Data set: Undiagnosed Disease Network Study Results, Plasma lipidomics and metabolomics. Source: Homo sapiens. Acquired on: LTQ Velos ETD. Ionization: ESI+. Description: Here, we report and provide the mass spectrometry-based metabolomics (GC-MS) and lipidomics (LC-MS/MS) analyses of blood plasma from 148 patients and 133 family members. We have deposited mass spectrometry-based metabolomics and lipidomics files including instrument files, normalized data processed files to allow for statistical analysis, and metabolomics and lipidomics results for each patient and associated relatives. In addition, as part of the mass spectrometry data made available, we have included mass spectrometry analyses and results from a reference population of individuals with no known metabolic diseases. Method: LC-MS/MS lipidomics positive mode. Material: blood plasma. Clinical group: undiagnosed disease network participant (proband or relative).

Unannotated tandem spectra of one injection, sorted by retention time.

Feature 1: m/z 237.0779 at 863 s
+ [0-10%]:
136.1141 / 196.1058 / 201.2096
++ [10-40%]:
165.1242 / 173.1928 / 176.9318 / 209.0880
+++ [40-100%]:
159.1526 / 178.9838 / 219.1876

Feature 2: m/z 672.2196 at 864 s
++ [10-40%]:
163.0603 / 221.0842 / 253.0739 / 281.0511 / 299.0607 / 311.0977 / 429.0884
+++ [40-100%]:
237.0792 / 327.0927 / 355.0695

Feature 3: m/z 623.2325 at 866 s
++ [10-40%]:
169.1154 / 171.1143 / 197.0554 / 239.1481 / 367.2066 / 604.5370 / 605.4491 / 614.8896
+++ [40-100%]:
313.2184 / 567.2896

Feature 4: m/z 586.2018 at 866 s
+ [0-10%]:
180.9888 / 265.8824 / 312.0989 / 313.0950 / 330.2716
++ [10-40%]:
238.0795 / 240.0770 / 241.0720
+++ [40-100%]:
237.0792 / 239.0757

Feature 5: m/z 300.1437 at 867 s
++ [10-40%]:
209.0168 / 210.8731 / 229.2593 / 247.2083 / 254.2440 / 257.9904 / 265.2671
+++ [40-100%]:
240.1537 / 282.1794 / 283.2111

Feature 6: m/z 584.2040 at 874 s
+ [0-10%]:
238.0303 / 311.1359 / 313.0561 / 371.1075 / 373.0481 / 567.4339
++ [10-40%]:
237.0162 / 239.0205 / 534.4783
+++ [40-100%]:
535.1068

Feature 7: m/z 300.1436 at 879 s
+ [0-10%]:
106.0774 / 127.9848 / 258.0194 / 265.0424
++ [10-40%]:
168.1301 / 240.0245 / 241.1093 / 259.2507
+++ [40-100%]:
282.3545 / 283.1761

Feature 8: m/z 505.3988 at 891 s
+ [0-10%]:
350.4039 / 371.0340 / 431.3144 / 447.4238 / 469.3878
++ [10-40%]:
445.4060 / 488.3996 / 497.5273
+++ [40-100%]:
487.4431 / 496.8620

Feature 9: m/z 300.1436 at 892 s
+ [0-10%]:
96.0380 / 221.1005 / 235.7858
++ [10-40%]:
159.0441 / 220.1490 / 240.1852 / 244.2755 / 265.1613
+++ [40-100%]:
282.1742 / 283.1638

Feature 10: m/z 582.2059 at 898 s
+ [0-10%]:
355.0384 / 371.0056 / 385.0920 / 531.6696 / 551.2897 / 564.3367 / 565.2897
++ [10-40%]:
236.9767 / 311.0038
+++ [40-100%]:
533.0168

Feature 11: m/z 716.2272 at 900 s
++ [10-40%]:
223.0636 / 266.9987 / 281.0509 / 285.0093 / 299.0613 / 359.0282 / 429.0883
+++ [40-100%]:
237.0792 / 341.0173 / 355.0695

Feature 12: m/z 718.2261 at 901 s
++ [10-40%]:
239.0760 / 285.0099 / 359.0266 / 361.0247
+++ [40-100%]:
237.0796 / 341.0175 / 343.0156 / 355.0694 / 356.0713 / 357.0678

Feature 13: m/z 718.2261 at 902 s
++ [10-40%]:
371.1154 / 373.0969 / 429.1174 / 430.0958 / 445.0894 / 446.2183
+++ [40-100%]:
431.0707 / 447.1251 / 669.0004 / 683.0891

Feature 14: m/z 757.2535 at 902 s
++ [10-40%]:
329.0492 / 626.9282 / 704.4682
+++ [40-100%]:
669.5336 / 672.1384 / 695.5001 / 697.4266 / 698.3879 / 738.4662 / 739.3958

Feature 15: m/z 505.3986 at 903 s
+ [0-10%]:
282.0447
++ [10-40%]:
281.0379 / 343.0775 / 417.1758 / 445.3802 / 469.3877 / 487.4714 / 488.3573
+++ [40-100%]:
283.1094 / 496.9614

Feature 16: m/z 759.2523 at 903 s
++ [10-40%]:
369.2261 / 504.1531 / 699.7686 / 701.7687 / 715.6019 / 740.7367 / 742.6246
+++ [40-100%]:
184.0015 / 659.3587 / 741.6655

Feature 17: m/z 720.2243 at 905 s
++ [10-40%]:
357.1846 / 430.2378 / 432.1221 / 433.1357 / 447.1328 / 449.0726 / 466.3754
+++ [40-100%]:
431.1025 / 671.0873 / 685.1155

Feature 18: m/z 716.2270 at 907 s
++ [10-40%]:
223.0637 / 266.9983 / 281.0511 / 285.0093 / 299.0612 / 359.0285 / 429.0883
+++ [40-100%]:
237.0793 / 341.0174 / 355.0697

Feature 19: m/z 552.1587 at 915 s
+ [0-10%]:
147.0654 / 344.9761 / 359.0280
++ [10-40%]:
149.0447 / 221.0841 / 341.0175 / 503.1062
+++ [40-100%]:
281.0508 / 299.0612 / 415.0364

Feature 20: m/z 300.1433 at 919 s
++ [10-40%]:
144.0823 / 161.1160 / 168.1572 / 193.1060 / 208.1893 / 223.0933 / 227.1067 / 240.3011 / 268.2103
+++ [40-100%]:
283.1920

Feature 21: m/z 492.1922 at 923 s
+ [0-10%]:
221.0835 / 236.2367 / 264.2682 / 311.0993 / 322.8153 / 372.1648 / 403.9828 / 407.7955 / 474.1930
+++ [40-100%]:
237.0791

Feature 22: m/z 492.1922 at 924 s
+ [0-10%]:
264.2253 / 370.9806 / 385.2131 / 404.0218 / 475.2096
++ [10-40%]:
311.1474 / 447.3029 / 473.4199 / 474.3269
+++ [40-100%]:
237.0138

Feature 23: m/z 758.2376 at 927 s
++ [10-40%]:
149.0447 / 221.0840 / 281.0504 / 299.0609 / 341.0171 / 355.0690 / 415.0361 / 460.9505
+++ [40-100%]:
184.0731 / 297.0456

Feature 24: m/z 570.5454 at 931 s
+ [0-10%]:
149.1264 / 271.3323 / 553.4049
++ [10-40%]:
135.0481 / 254.2885 / 328.3429 / 496.5265
+++ [40-100%]:
225.1826 / 272.3052 / 570.5512

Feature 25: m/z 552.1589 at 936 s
+ [0-10%]:
147.0655 / 237.0793 / 359.0284
++ [10-40%]:
149.0448 / 221.0842 / 341.0174 / 503.1070
+++ [40-100%]:
281.0510 / 299.0614 / 415.0366

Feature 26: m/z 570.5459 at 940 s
+ [0-10%]:
135.0117 / 458.1999
++ [10-40%]:
254.2722 / 328.2436 / 496.4301 / 513.2711 / 553.2299
+++ [40-100%]:
225.1330 / 272.2805 / 514.2466

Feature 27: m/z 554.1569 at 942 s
++ [10-40%]:
282.0512 / 300.0621 / 343.0148 / 505.1042
+++ [40-100%]:
149.0446 / 281.0509 / 283.0479 / 299.0619 / 301.0585 / 417.0341

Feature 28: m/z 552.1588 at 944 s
+ [0-10%]:
147.0655 / 221.0844 / 237.0793 / 359.0285
++ [10-40%]:
149.0448 / 341.0177 / 503.1071
+++ [40-100%]:
281.0511 / 299.0616 / 415.0368

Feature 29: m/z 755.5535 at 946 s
+ [0-10%]:
95.0853 / 124.9996 / 225.2214 / 272.2964 / 299.2582 / 346.3327 / 359.3279
++ [10-40%]:
185.0768
+++ [40-100%]:
184.0731 / 570.5471

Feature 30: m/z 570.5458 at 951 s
+ [0-10%]:
123.0648 / 137.0450 / 149.0425 / 207.1495 / 514.4936
++ [10-40%]:
135.0186 / 328.2503 / 496.4809
+++ [40-100%]:
225.1420 / 272.2499

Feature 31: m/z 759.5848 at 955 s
++ [10-40%]:
184.1140 / 281.1242 / 504.0850 / 620.2155 / 638.1542 / 697.6849
+++ [40-100%]:
699.4588 / 700.3652 / 701.4349 / 741.8047

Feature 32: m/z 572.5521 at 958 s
++ [10-40%]:
134.9970 / 226.1440 / 254.2544 / 255.2404 / 328.2407 / 329.2864 / 497.5297
+++ [40-100%]:
225.1120 / 272.2505 / 273.2391

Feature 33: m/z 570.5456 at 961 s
+ [0-10%]:
123.0724 / 149.0702 / 172.2252 / 271.3142
++ [10-40%]:
134.9988 / 254.2677 / 328.3692 / 496.4349
+++ [40-100%]:
225.1655 / 272.2734

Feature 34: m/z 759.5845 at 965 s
++ [10-40%]:
281.0032 / 503.1866 / 504.1720 / 710.2305
+++ [40-100%]:
697.6032 / 699.5309 / 700.4183 / 701.4623 / 741.6422 / 742.5594

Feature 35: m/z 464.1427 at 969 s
+ [0-10%]:
147.0652 / 225.0448 / 360.0273
++ [10-40%]:
149.0446 / 341.0150 / 342.0175 / 359.0281 / 431.0862
+++ [40-100%]:
343.0145 / 361.0257

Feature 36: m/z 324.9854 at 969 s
+ [0-10%]:
151.0873 / 159.0124 / 185.0897
++ [10-40%]:
209.0762 / 237.2249 / 251.1717 / 265.1509 / 283.3387 / 306.2986
+++ [40-100%]:
307.2507

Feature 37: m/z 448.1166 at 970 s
+ [0-10%]:
327.9816
++ [10-40%]:
149.0447 / 150.0444 / 151.0411 / 342.0172 / 360.0291 / 361.0261
+++ [40-100%]:
343.0142 / 344.0156 / 362.0266

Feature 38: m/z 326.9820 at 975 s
+ [0-10%]:
310.9622 / 311.9600
+++ [40-100%]:
326.9840

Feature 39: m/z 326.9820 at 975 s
++ [10-40%]:
165.1345 / 239.1457 / 266.0795 / 283.2340 / 285.9129 / 291.1927 / 298.2798
+++ [40-100%]:
133.0841 / 250.8315 / 309.2285

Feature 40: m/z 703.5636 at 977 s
+ [0-10%]:
186.0389 / 684.5389
++ [10-40%]:
185.0074 / 685.5211
+++ [40-100%]:
184.0144

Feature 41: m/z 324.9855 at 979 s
+ [0-10%]:
111.0249 / 122.9897 / 223.2743
++ [10-40%]:
190.1590 / 236.9506 / 243.1876 / 261.1474 / 265.2943 / 266.0500
+++ [40-100%]:
307.0939

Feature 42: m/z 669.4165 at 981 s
+ [0-10%]:
193.2048 / 397.7046
++ [10-40%]:
543.4720 / 545.4367 / 596.5402 / 609.1553 / 612.1719 / 651.6415
+++ [40-100%]:
544.6171 / 611.3701

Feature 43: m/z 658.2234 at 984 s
+ [0-10%]:
163.0604 / 165.0567 / 223.0641 / 281.0507 / 311.0977 / 312.0989 / 313.0955
++ [10-40%]:
238.0799
+++ [40-100%]:
237.0793 / 239.0759

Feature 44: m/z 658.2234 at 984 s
+ [0-10%]:
238.0195 / 239.0251 / 311.0071 / 313.1280 / 373.0361 / 447.1464 / 607.1018
++ [10-40%]:
237.0099 / 608.2590
+++ [40-100%]:
609.0937

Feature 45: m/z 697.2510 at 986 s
+ [0-10%]:
534.2349 / 535.3823 / 641.4427 / 667.3998 / 679.8159
++ [10-40%]:
516.3493 / 517.5400 / 639.2862 / 679.0104
+++ [40-100%]:
638.3340

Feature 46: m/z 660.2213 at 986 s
+ [0-10%]:
163.0602 / 165.0569 / 311.0969 / 312.0981 / 313.0950
++ [10-40%]:
240.0768 / 241.0719
+++ [40-100%]:
237.0793 / 238.0797 / 239.0759

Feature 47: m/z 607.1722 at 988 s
+ [0-10%]:
207.0322
++ [10-40%]:
149.0447 / 181.0710 / 221.0843 / 225.0427 / 281.0510 / 299.0615 / 311.0978
+++ [40-100%]:
163.0604 / 237.0793

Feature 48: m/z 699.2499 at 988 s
+ [0-10%]:
563.1347 / 569.3339 / 636.7781 / 680.2239 / 682.1367
++ [10-40%]:
539.3414 / 612.2867 / 623.2034 / 640.4254
+++ [40-100%]:
639.5358

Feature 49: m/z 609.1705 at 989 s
++ [10-40%]:
149.0446 / 164.0599 / 165.0568 / 181.0710 / 225.0427 / 239.0760 / 281.0508 / 283.0480
+++ [40-100%]:
163.0603 / 237.0792

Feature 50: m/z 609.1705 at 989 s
++ [10-40%]:
238.0113 / 312.0523 / 385.0377 / 386.0835
+++ [40-100%]:
162.9855 / 237.0147 / 239.0362 / 311.1556 / 313.1509 / 387.0509

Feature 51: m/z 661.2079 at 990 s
+ [0-10%]:
114.8393 / 163.0600 / 167.0585 / 242.0743 / 313.0948
++ [10-40%]:
238.0794 / 240.0765 / 241.0722
+++ [40-100%]:
237.0796 / 239.0757

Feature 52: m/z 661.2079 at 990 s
+ [0-10%]:
236.9624 / 238.0520 / 239.1308 / 240.1300 / 241.0573 / 313.1501 / 315.1188 / 611.0562
++ [10-40%]:
612.3568
+++ [40-100%]:
613.1501

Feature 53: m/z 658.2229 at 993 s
+ [0-10%]:
163.0603 / 165.0567 / 181.0714 / 281.0532 / 311.0970 / 312.0981 / 313.0952
++ [10-40%]:
238.0795
+++ [40-100%]:
237.0791 / 239.0755

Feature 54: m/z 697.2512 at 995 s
+ [0-10%]:
534.4991 / 591.4107 / 598.5207 / 634.1868 / 641.5286 / 680.5763
++ [10-40%]:
516.4683 / 517.4306 / 679.4834
+++ [40-100%]:
638.4159

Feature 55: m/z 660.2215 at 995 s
+ [0-10%]:
163.0607 / 165.0567 / 311.0973 / 312.0994 / 313.0952
++ [10-40%]:
240.0770 / 241.0719
+++ [40-100%]:
237.0792 / 238.0798 / 239.0756

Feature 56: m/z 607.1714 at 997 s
+ [0-10%]:
341.0167
++ [10-40%]:
149.0447 / 181.0710 / 221.0844 / 225.0426 / 281.0508 / 299.0614 / 311.0975
+++ [40-100%]:
163.0603 / 237.0791

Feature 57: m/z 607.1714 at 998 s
+ [0-10%]:
133.0371 / 148.9033 / 281.0307 / 429.0292 / 589.4626
++ [10-40%]:
551.2195
+++ [40-100%]:
162.9442 / 236.9917 / 311.0124 / 384.9942

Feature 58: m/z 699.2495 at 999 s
++ [10-40%]:
281.1246 / 282.0077 / 595.8239 / 640.5728 / 681.6275 / 682.6211
+++ [40-100%]:
355.1445 / 356.1653 / 578.0914 / 639.3408

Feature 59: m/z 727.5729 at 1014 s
++ [10-40%]:
709.4893
+++ [40-100%]:
183.9545

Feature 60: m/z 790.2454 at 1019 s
++ [10-40%]:
149.0447 / 184.0731 / 266.9988 / 281.0511 / 285.0095 / 299.0612 / 359.0283
+++ [40-100%]:
237.0792 / 341.0174 / 355.0696

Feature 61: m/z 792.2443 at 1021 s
++ [10-40%]:
280.9747 / 429.0746 / 429.9846 / 431.0387 / 503.0500 / 504.0325 / 757.2328
+++ [40-100%]:
184.0069 / 505.0952 / 742.9907

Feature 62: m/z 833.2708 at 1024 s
++ [10-40%]:
355.2289 / 356.1379 / 476.3176 / 489.0870 / 575.4700 / 636.1484
+++ [40-100%]:
184.0011 / 728.0088 / 773.4644 / 774.5870

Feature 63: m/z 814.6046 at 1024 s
+ [0-10%]:
95.0848 / 427.2204 / 513.2374 / 796.5752 / 797.5893
++ [10-40%]:
146.9816 / 184.0729 / 609.4874 / 755.4603
+++ [40-100%]:
631.4689

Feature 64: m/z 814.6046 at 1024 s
+ [0-10%]:
627.5538 / 628.5678 / 629.5597 / 632.5787 / 796.5624 / 797.6593
++ [10-40%]:
631.4854
+++ [40-100%]:
755.4729 / 756.5399

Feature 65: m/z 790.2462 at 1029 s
++ [10-40%]:
223.0638 / 266.9990 / 281.0504 / 285.0091 / 299.0610 / 359.0284
+++ [40-100%]:
184.0730 / 237.0792 / 341.0169 / 355.0691

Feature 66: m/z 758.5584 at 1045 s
+ [0-10%]:
185.9859 / 503.1820 / 699.4514 / 758.5634
++ [10-40%]:
184.9903
+++ [40-100%]:
183.9768

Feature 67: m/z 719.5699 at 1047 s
+ [0-10%]:
185.0613 / 670.1613
++ [10-40%]:
595.4610 / 701.5599
+++ [40-100%]:
184.0359

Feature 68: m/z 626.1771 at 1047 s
+ [0-10%]:
149.0448 / 239.0948 / 285.0095 / 299.0614 / 400.9840 / 415.0365
++ [10-40%]:
221.0842 / 237.0793 / 281.0510
+++ [40-100%]:
355.0695

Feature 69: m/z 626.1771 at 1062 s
+ [0-10%]:
163.0604 / 285.0096 / 299.0616 / 371.0648 / 400.9842 / 415.0367
++ [10-40%]:
221.0843 / 237.0793 / 281.0510
+++ [40-100%]:
355.0697

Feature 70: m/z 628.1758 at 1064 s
+ [0-10%]:
163.0606 / 281.0510 / 299.0617 / 417.0344
++ [10-40%]:
221.0842 / 237.0793 / 239.0766
+++ [40-100%]:
355.0698 / 356.0703 / 357.0674

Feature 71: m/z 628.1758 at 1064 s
++ [10-40%]:
238.0794 / 239.0718 / 341.3275 / 356.0728 / 595.1144 / 611.0936
+++ [40-100%]:
237.0623 / 355.0715 / 357.0971 / 578.9691

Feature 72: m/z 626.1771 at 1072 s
+ [0-10%]:
163.0602 / 285.0094 / 299.0615 / 371.0644 / 400.9838 / 415.0363
++ [10-40%]:
221.0841 / 237.0792 / 281.0509
+++ [40-100%]:
355.0695

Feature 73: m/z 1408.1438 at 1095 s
+ [0-10%]:
685.5619 / 686.5444 / 717.5681 / 718.5983
++ [10-40%]:
705.5419 / 888.6162
+++ [40-100%]:
703.5932 / 704.5565 / 886.5785 / 887.6138

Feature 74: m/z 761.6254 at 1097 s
++ [10-40%]:
523.1129 / 526.2488 / 599.4728 / 621.2282 / 744.4194
+++ [40-100%]:
184.0211 / 633.8687 / 703.3171 / 732.3776 / 743.5168

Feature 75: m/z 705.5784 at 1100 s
+ [0-10%]:
124.9995
++ [10-40%]:
185.0766 / 186.0773
+++ [40-100%]:
184.0730

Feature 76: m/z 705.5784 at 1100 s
+ [0-10%]:
186.0150 / 686.5733
++ [10-40%]:
185.0198 / 687.5686
+++ [40-100%]:
184.0339

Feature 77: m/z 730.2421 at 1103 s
+ [0-10%]:
183.9861 / 311.0205 / 370.9839 / 385.0109 / 445.0548 / 459.0312
++ [10-40%]:
237.0067 / 680.3909
+++ [40-100%]:
681.1032

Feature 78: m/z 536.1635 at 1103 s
++ [10-40%]:
147.0655 / 221.0842 / 326.9654 / 341.0174 / 344.9762 / 359.0284
+++ [40-100%]:
149.0447 / 281.0508 / 299.0612 / 415.0364

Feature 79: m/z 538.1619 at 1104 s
++ [10-40%]:
147.0654 / 300.0619 / 346.9738
+++ [40-100%]:
149.0447 / 281.0509 / 282.0513 / 283.0481 / 299.0612 / 301.0587 / 417.0343

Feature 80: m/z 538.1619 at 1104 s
+ [0-10%]:
281.0581 / 282.1084 / 299.0645 / 300.0897 / 301.0396 / 504.4690 / 519.5443
++ [10-40%]:
283.0760 / 505.0914
+++ [40-100%]:
521.0704

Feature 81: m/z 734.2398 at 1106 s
+ [0-10%]:
186.1311 / 237.0330 / 238.1888 / 239.0798 / 240.1207 / 313.1822 / 683.4622
++ [10-40%]:
185.0068
+++ [40-100%]:
184.0374 / 685.0572

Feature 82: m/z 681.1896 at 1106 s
+ [0-10%]:
181.0708 / 221.0840 / 225.0430 / 299.0612 / 311.0974 / 355.0700
++ [10-40%]:
149.0446 / 163.0603 / 281.0509
+++ [40-100%]:
237.0791

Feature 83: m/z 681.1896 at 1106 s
+ [0-10%]:
206.9876 / 223.0457 / 281.0529 / 355.0797 / 385.0612 / 429.0164 / 459.0074
++ [10-40%]:
162.9837 / 311.0337
+++ [40-100%]:
237.0255

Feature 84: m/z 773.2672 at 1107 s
+ [0-10%]:
124.9997 / 335.0364 / 458.3701 / 498.1516 / 629.1465 / 662.1339 / 680.4637
++ [10-40%]:
185.0765 / 186.0771
+++ [40-100%]:
184.0730

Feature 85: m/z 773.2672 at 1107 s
+ [0-10%]:
388.3318 / 645.4658 / 648.4728 / 714.4517 / 744.5519 / 755.7172
++ [10-40%]:
185.1369 / 186.0763 / 713.4064
+++ [40-100%]:
184.0268

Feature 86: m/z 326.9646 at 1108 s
++ [10-40%]:
95.1007 / 111.1102 / 133.1640 / 174.9308 / 183.0609 / 197.0186
+++ [40-100%]:
265.2692 / 281.2535 / 309.2809 / 311.3712

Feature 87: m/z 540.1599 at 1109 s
++ [10-40%]:
281.0510 / 282.0514 / 284.0486 / 285.0454 / 303.0558
+++ [40-100%]:
149.0446 / 151.0414 / 283.0480 / 301.0587 / 419.0320

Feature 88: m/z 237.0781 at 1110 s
+ [0-10%]:
122.9575 / 200.9371
++ [10-40%]:
163.0681 / 177.0805 / 179.1756 / 192.1040 / 205.2448 / 223.1071
+++ [40-100%]:
104.0289 / 219.1498

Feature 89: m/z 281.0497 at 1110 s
++ [10-40%]:
150.0001 / 167.0114 / 169.1340 / 182.1821 / 238.7564
+++ [40-100%]:
206.0979 / 207.0551 / 263.2352 / 265.1073 / 266.9495

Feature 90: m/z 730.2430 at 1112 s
+ [0-10%]:
184.9529 / 311.1768 / 385.1072 / 445.0679 / 680.2366 / 711.5864 / 712.6666
++ [10-40%]:
184.0593 / 237.0830
+++ [40-100%]:
681.1650

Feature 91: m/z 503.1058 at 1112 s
++ [10-40%]:
147.0654 / 221.0841 / 326.9652 / 341.0172 / 359.0278
+++ [40-100%]:
149.0446 / 281.0507 / 299.0612 / 344.9759 / 415.0364

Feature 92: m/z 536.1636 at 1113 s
++ [10-40%]:
147.0655 / 221.0842 / 326.9651 / 341.0175 / 344.9761 / 359.0284
+++ [40-100%]:
149.0447 / 281.0509 / 299.0614 / 415.0364

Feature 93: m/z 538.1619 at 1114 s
++ [10-40%]:
147.0654 / 282.0512 / 300.0614 / 346.9730
+++ [40-100%]:
149.0447 / 281.0508 / 283.0479 / 299.0611 / 301.0587 / 417.0340

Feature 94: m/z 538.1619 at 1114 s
+ [0-10%]:
281.1035 / 282.0305 / 299.1840 / 301.0022 / 504.1188 / 519.4302
++ [10-40%]:
283.0526 / 520.4240
+++ [40-100%]:
505.1059 / 521.0773

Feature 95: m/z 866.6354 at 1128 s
+ [0-10%]:
356.1250 / 373.1120 / 431.1526 / 447.1607 / 816.4271 / 831.2200
++ [10-40%]:
355.1003 / 357.1284 / 817.2626
+++ [40-100%]:
808.5597

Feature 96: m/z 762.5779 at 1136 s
+ [0-10%]:
98.9838 / 124.9998 / 127.0036 / 188.0817
++ [10-40%]:
187.0810
+++ [40-100%]:
184.0731 / 185.0768 / 186.0775

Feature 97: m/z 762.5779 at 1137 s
+ [0-10%]:
188.0551 / 498.5026 / 499.3976 / 506.4509
++ [10-40%]:
186.9855
+++ [40-100%]:
184.0380 / 185.0269 / 186.0437

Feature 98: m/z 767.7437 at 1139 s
++ [10-40%]:
473.1801 / 625.5290 / 658.5271 / 669.4626 / 708.5239 / 725.4158 / 732.3488
+++ [40-100%]:
184.0300 / 626.5997 / 750.5332

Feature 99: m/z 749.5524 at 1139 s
++ [10-40%]:
359.2374 / 360.2178 / 388.3854 / 389.3504 / 461.6558 / 621.0078 / 625.5585 / 731.5641
+++ [40-100%]:
390.3446 / 391.2097

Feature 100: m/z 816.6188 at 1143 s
+ [0-10%]:
184.1059 / 504.1631 / 526.3149 / 633.4738 / 662.2576 / 676.0047
++ [10-40%]:
631.5531 / 675.3227 / 757.3758
+++ [40-100%]:
758.5139

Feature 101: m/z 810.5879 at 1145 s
+ [0-10%]:
186.0304 / 626.5183 / 749.5652 / 751.5718
++ [10-40%]:
185.0364 / 750.4774
+++ [40-100%]:
184.0078

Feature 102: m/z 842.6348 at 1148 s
+ [0-10%]:
268.1226 / 337.3790 / 502.5230 / 534.0098 / 623.4722 / 637.5202 / 783.4898
++ [10-40%]:
146.9817
+++ [40-100%]:
184.0730 / 659.4998

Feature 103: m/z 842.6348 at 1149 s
+ [0-10%]:
184.0047 / 655.5632 / 657.5805
++ [10-40%]:
659.5492
+++ [40-100%]:
783.4195 / 784.5446

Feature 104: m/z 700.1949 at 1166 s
+ [0-10%]:
225.0425
++ [10-40%]:
149.0447 / 163.0602 / 221.0841 / 281.0507 / 355.0695 / 359.0282 / 429.0881
+++ [40-100%]:
237.0791 / 341.0172

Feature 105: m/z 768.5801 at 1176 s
+ [0-10%]:
185.9564 / 481.2784 / 526.2934 / 527.3336 / 528.3282 / 585.4199 / 627.4841
++ [10-40%]:
184.9781 / 709.4168
+++ [40-100%]:
184.0019

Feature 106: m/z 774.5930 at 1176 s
+ [0-10%]:
186.1568 / 385.4081 / 390.2921 / 591.6249 / 649.5167 / 714.5754 / 715.5427
++ [10-40%]:
185.0455 / 650.5409
+++ [40-100%]:
184.0382

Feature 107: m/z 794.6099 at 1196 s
+ [0-10%]:
184.8101 / 736.3972
++ [10-40%]:
611.5027
+++ [40-100%]:
184.0213 / 735.4387

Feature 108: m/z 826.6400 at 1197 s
++ [10-40%]:
184.0992 / 741.4906 / 766.5478 / 794.7520 / 796.5881 / 797.8154 / 808.5891
+++ [40-100%]:
603.5948 / 767.5039 / 768.4692

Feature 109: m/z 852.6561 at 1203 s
+ [0-10%]:
816.6921
++ [10-40%]:
490.3813 / 768.5829 / 792.5213 / 817.5602 / 832.5889 / 834.5287 / 835.4974
+++ [40-100%]:
793.5010 / 794.5159

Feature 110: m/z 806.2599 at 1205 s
+ [0-10%]:
163.0603 / 184.0731 / 223.0636 / 311.0976 / 312.0984 / 313.0957 / 623.5007
++ [10-40%]:
238.0796 / 239.0755
+++ [40-100%]:
237.0791

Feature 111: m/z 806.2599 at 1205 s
+ [0-10%]:
238.1245 / 239.0712 / 311.1180 / 535.1564 / 623.5340 / 755.5948
++ [10-40%]:
237.1053 / 747.5108 / 756.6298
+++ [40-100%]:
757.2379

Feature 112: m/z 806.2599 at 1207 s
+ [0-10%]:
146.9816 / 241.0717 / 311.0977 / 313.0948 / 624.5037
++ [10-40%]:
184.0730 / 240.0766
+++ [40-100%]:
237.0791 / 238.0796 / 239.0755

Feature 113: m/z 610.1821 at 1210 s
+ [0-10%]:
239.0948
++ [10-40%]:
149.0447 / 221.0841 / 266.9987 / 281.0509 / 285.0094 / 299.0612 / 400.9840 / 415.0365
+++ [40-100%]:
355.0695

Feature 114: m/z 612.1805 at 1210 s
++ [10-40%]:
149.0446 / 221.0841 / 223.0803 / 281.0508 / 283.0480 / 285.0092 / 402.9816
+++ [40-100%]:
355.0694 / 356.0699 / 357.0670

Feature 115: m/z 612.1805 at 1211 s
+ [0-10%]:
221.0363 / 280.9839 / 283.0428 / 372.0060 / 373.0299 / 579.0428 / 595.0632
+++ [40-100%]:
355.0089 / 356.0249 / 356.9987

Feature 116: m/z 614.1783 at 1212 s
++ [10-40%]:
149.0446 / 221.0842 / 223.0806 / 283.0482 / 287.0064 / 355.0699 / 356.0705
+++ [40-100%]:
357.0673 / 358.0678 / 359.0648

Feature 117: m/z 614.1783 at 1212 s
+ [0-10%]:
282.9791 / 373.0287 / 375.1019 / 581.0367 / 597.2169
++ [10-40%]:
355.0136 / 356.0350
+++ [40-100%]:
357.0136 / 358.0328 / 359.0390

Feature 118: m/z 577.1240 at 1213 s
++ [10-40%]:
239.0950 / 285.0092 / 299.0602 / 415.0373 / 418.9981
+++ [40-100%]:
149.0447 / 221.0842 / 281.0509 / 355.0688 / 400.9841
